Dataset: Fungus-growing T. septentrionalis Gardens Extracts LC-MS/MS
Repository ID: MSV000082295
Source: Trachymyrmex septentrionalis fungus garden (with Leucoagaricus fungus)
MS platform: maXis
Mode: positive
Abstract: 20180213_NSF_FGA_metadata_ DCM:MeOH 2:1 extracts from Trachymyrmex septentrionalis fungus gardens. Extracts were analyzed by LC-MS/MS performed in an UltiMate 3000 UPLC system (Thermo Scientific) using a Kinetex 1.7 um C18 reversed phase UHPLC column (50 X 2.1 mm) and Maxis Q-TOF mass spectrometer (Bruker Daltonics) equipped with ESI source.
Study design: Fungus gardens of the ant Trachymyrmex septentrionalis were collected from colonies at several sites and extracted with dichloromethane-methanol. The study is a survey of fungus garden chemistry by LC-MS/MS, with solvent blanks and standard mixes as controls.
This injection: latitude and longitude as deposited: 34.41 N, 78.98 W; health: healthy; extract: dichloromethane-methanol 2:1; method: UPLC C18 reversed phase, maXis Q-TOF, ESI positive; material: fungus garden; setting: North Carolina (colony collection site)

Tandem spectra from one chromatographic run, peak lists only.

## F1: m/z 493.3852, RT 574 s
493.3809:85 408.7882:10 406.7962:12 383.2806:15 382.2520:12 381.2575:100 354.8261:9 325.8176:12 273.7892:10 269.1360:35

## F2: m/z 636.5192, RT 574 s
579.3741:14 327.0774:21 265.1266:8 264.1231:100 236.1279:12 218.1177:11 192.1370:21 190.1223:25 163.1103:7 150.0906:8

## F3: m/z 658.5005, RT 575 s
658.5061:100 656.4776:3 548.3796:2 547.3876:9 546.3831:27 435.2598:3 434.2572:10 416.2410:3 322.1288:3 304.1132:1

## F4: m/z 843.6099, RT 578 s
784.6085:100 783.6052:66 762.6201:54 761.6065:40 731.5059:71 677.2343:44 346.2043:45 337.1234:38 309.2758:42 305.1490:51

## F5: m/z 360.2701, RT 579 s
360.2713:100 358.3073:1 358.1861:2 342.1810:2 242.1847:4 185.1118:4 162.0408:4 150.0379:2 149.0519:4 149.0231:2

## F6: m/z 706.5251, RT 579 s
706.5227:61 550.4144:22 498.3830:12 338.2363:13 337.2292:36 336.2133:12 266.1828:12 265.1776:56 193.1180:17 177.0865:100

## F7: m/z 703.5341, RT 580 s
550.4072:8 498.3867:7 497.3806:9 425.3190:8 353.2800:15 337.2370:34 265.1754:47 193.1151:13 178.0884:12 177.0871:100

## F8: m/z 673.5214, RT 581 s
497.3953:10 425.3263:12 338.2416:7 337.2362:60 265.1785:25 194.1219:5 193.1196:34 178.0891:10 177.0887:100 167.9932:18

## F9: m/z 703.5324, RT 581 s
594.4043:23 550.4289:20 492.3348:21 338.2361:33 337.2353:87 266.1773:24 265.1801:77 193.1193:100 177.0888:85 172.1180:18

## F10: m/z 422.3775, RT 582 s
422.3722:100 351.2842:7 337.2591:9 336.2575:11 284.2943:11 256.2621:77 215.0086:7 186.1878:7 174.9848:8 169.1608:6

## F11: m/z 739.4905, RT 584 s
739.4890:100 702.4166:13 701.4404:18 680.4353:10 679.4439:22 624.3864:12 623.3796:18 567.3208:15 511.2679:10 396.2383:16

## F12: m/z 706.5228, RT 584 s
706.5252:100 703.4565:10 595.4022:27 594.3923:40 482.2749:14 474.3326:11 357.0667:10 334.2084:10 260.1253:11 185.0907:10

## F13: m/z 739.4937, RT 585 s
739.4902:100 701.4248:20 623.3892:18 576.4222:13 567.3288:18 511.2614:14 414.2150:13 400.0861:13 141.0521:18 117.9602:17

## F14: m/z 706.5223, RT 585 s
706.5271:100 595.3926:11 594.4027:31 520.3331:11 492.3260:10 418.2544:10 362.1975:18 344.1833:10 321.1608:10 306.1205:11

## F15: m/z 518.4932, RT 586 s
518.4859:10 449.4769:14 449.4507:17 448.4407:75 313.3340:11 312.3217:100 252.2313:15 251.0510:9 197.1741:9 182.1833:12

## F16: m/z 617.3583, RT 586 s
433.1781:18 352.1229:20 351.1248:44 334.1155:13 333.1116:19 260.1733:13 251.0765:26 249.1180:14 219.1712:100 107.0451:19

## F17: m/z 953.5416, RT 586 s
732.4219:33 731.4258:30 676.3547:26 675.3493:42 620.2958:31 619.2891:47 564.2288:28 563.2237:100 471.2360:15 415.1873:18

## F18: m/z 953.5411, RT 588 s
733.4201:14 732.4163:30 731.4119:25 676.3446:26 675.3394:61 620.3012:31 619.2883:53 564.2311:19 563.2317:100 163.1096:31

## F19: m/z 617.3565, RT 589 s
540.0103:12 477.9852:11 475.1760:9 351.1242:10 336.1292:17 333.1064:10 220.1741:21 219.1724:100 137.0912:6 107.0515:7

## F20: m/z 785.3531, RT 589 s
620.3080:21 619.2961:100 565.2944:20 564.2289:36 563.2355:94 392.2802:22 391.2602:32 219.1705:51 149.0580:24 107.0476:28

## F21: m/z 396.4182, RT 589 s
396.4148:100 341.3655:2 340.3515:10 284.2885:4 168.1660:1 130.1565:10 130.1146:1

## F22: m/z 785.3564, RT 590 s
620.2976:21 619.2929:22 565.2294:14 564.2318:40 564.1852:14 563.2350:100 361.1521:14 219.1748:20 163.1090:28 107.0486:14

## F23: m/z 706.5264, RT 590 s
633.4407:47 594.3906:100 492.3187:83 480.2549:46 393.2817:64 372.2439:51 362.1941:70 346.2106:47 320.2888:52 306.1183:48

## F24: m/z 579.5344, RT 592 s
579.5329:100 341.3170:20 298.2507:18 282.2726:19 259.1286:18 241.1368:19 236.2420:21 191.1139:16 137.1360:29 123.1139:24

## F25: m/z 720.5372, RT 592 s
720.5408:100 610.4122:9 609.4157:22 608.4164:61 548.3901:10 498.3026:8 496.2924:26 452.2984:17 436.2553:8 278.1429:17

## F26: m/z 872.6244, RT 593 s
872.6195:100 870.6056:31 813.6009:6 812.5993:12 700.4730:7 593.2789:7 391.2795:4 380.1604:5 362.1611:9 317.1531:5

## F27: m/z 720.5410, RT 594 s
720.5446:100 609.4258:16 608.4180:51 548.3965:15 497.2950:15 496.2900:32 452.3057:14 436.2679:27 324.1406:14 278.1426:16

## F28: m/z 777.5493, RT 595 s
777.5516:100 775.5971:51 775.5575:33 775.5235:40 555.4134:17 553.4096:28 511.3554:17 293.1851:17 267.0845:28 249.0776:20

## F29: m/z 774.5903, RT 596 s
774.6008:78 556.4318:16 555.4473:13 555.4083:17 513.3785:14 512.3669:56 511.3598:100 293.1998:13 267.0803:24 219.1738:68

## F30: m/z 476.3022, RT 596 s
476.2966:12 474.3138:10 329.1653:8 195.0433:8 169.9888:19 168.9954:12 167.9911:100 149.0243:8 147.1208:10 96.0893:9

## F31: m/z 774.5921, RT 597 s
774.5946:71 772.5790:24 556.4303:13 555.4135:27 512.3622:46 511.3529:100 305.1890:15 267.0876:25 219.1740:34 179.1417:13

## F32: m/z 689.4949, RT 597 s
689.5020:100 659.5049:6 658.0791:6 578.4037:6 577.3665:19 482.3651:6 466.2358:6 353.1167:18 307.1389:7 240.0631:7

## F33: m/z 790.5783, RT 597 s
790.5757:100 788.5886:10 787.5920:26 786.6011:16 678.4492:20 549.3862:12 362.1542:10 287.1339:10 219.1735:12 204.1389:9

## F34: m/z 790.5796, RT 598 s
790.5732:100 788.6020:8 787.5840:28 786.5880:20 678.4392:5 675.4828:5 549.4009:6 208.1045:6 207.0445:5 135.1158:6

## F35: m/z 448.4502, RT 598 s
448.4480:100 384.3108:14 366.3853:17 366.2463:20 324.3258:17 275.2743:23 237.0927:16 212.1987:17 198.1917:15 164.1324:16

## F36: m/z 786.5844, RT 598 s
786.5801:100 784.5659:10 784.4547:6 783.6113:7 675.4819:6 674.4563:18 378.1759:5 312.2043:7 286.1606:5 229.0830:5

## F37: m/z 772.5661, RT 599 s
772.5712:100 519.3728:23 425.2765:12 393.2825:8 392.2624:8 391.2799:74 335.2159:28 222.1603:26 207.1340:12 131.0838:12

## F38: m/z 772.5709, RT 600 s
772.5748:100 511.3513:17 407.2384:15 391.2834:69 336.2280:29 335.2159:68 279.1415:22 218.1160:18 207.1304:14 194.1562:13

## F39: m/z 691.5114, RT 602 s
691.5079:100 689.4959:31 581.3948:2 580.3834:6 579.3832:15 578.3674:4 577.3678:12 468.2610:1 467.2610:4 465.2457:2

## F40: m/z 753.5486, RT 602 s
753.5470:100 645.4440:11 515.3851:10 511.3105:9 484.3004:7 483.2916:8 322.1277:11 278.1403:7 251.1526:9 145.0489:7

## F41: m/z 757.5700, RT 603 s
757.5679:100 754.5519:5 691.5139:8 646.4485:4 645.4380:14 561.3899:5 533.3206:4 515.3868:8 432.2398:6 215.0441:4

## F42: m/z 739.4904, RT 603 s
739.4882:100 607.3949:7 523.4063:6 522.3840:10 521.3854:9 392.2643:8 391.2510:22 281.1370:6 279.1303:13 188.9746:7

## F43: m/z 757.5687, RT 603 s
757.5676:100 754.5618:3 646.4407:6 645.4482:12 544.3539:4 515.3796:9 433.2335:3 432.2277:4 431.2466:7 320.1150:3

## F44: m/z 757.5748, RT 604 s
757.5654:100 645.4517:13 602.4125:5 544.3728:5 543.3778:5 490.1882:5 259.1137:5 190.9646:6 167.9755:6 97.0567:5

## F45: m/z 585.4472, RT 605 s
585.4490:100 583.2613:11 582.8843:12 542.4548:8 541.4333:16 530.3854:10 455.9937:7 292.1267:7 229.1992:11 120.9638:7

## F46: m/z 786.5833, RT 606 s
786.5862:100 784.5741:36 780.9377:8 676.4810:8 674.4528:16 672.4655:10 672.4271:8 647.6182:8 279.0830:10 219.0667:8

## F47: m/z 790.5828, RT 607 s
790.5793:100 787.6019:8 787.0591:9 786.5832:10 679.4532:11 678.4644:12 652.4763:5 553.2191:6 359.0192:6 253.0366:5

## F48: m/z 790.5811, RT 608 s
790.5786:100 788.5856:13 787.5807:10 787.0522:10 786.6042:7 786.5630:9 682.4841:10 679.4740:12 678.4585:13 425.0619:6

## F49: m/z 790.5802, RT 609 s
790.5903:100 788.5961:7 787.5858:13 786.5948:8 786.5439:10 678.4685:21 674.4635:8 446.2537:9 288.1544:6 247.1187:7

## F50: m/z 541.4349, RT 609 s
541.4299:100 539.3956:15 500.3902:9 402.2782:21 401.2786:78 262.1262:16 261.1229:36 134.0091:14 120.9717:12 117.9602:9

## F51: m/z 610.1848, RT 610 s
415.0316:28 356.0674:30 355.0675:100 299.0576:49 285.0094:32 281.0507:39 266.9937:29 239.0940:51 221.0818:42 149.0423:35

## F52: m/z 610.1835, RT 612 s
400.9851:23 357.0673:21 356.0696:29 355.0728:100 299.0632:39 285.0106:45 281.0520:38 266.9999:43 239.0968:33 221.0836:35

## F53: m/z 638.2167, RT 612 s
623.5502:24 577.5751:26 555.9501:26 505.3310:29 505.2899:100 390.8833:25 351.0235:23 257.0890:21 193.0593:31 172.0361:22

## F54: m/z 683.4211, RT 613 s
683.4219:100 605.3747:54 579.3587:45 558.2976:21 557.2807:48 479.2388:33 454.2178:29 453.2148:59 327.0813:61 105.0658:23

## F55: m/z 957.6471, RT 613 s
957.6476:100 955.4940:5 954.1411:4 750.5831:3 706.4127:5 645.3392:8 621.4017:5 596.5663:4 503.2257:4 183.0641:4

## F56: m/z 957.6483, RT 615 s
957.6504:100 885.7866:3 875.7725:3 849.6426:3 705.3645:5 645.3636:6 502.7946:3 299.2586:7 275.1174:3 106.9685:7

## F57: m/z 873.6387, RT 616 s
873.6452:100 801.5253:8 702.3668:8 429.2973:8 401.2837:11 341.0848:9 306.2552:8 266.9086:8 200.0974:9 133.1060:17

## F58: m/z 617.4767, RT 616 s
615.5853:55 614.4207:100 507.3881:51 506.2050:50 505.3393:66 477.9747:88 326.2079:53 220.1636:52 164.0308:55 107.0040:66

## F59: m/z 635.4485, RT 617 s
635.4488:100 633.1002:8 592.4933:7 471.2785:9 430.2852:7 409.0755:7 293.0858:10 244.1445:14 243.1348:22 229.1121:7

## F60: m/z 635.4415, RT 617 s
635.4479:100 621.4279:9 620.4246:24 594.4301:9 579.3765:14 471.2887:13 244.1442:10 243.1445:20 228.1095:10 226.9696:9
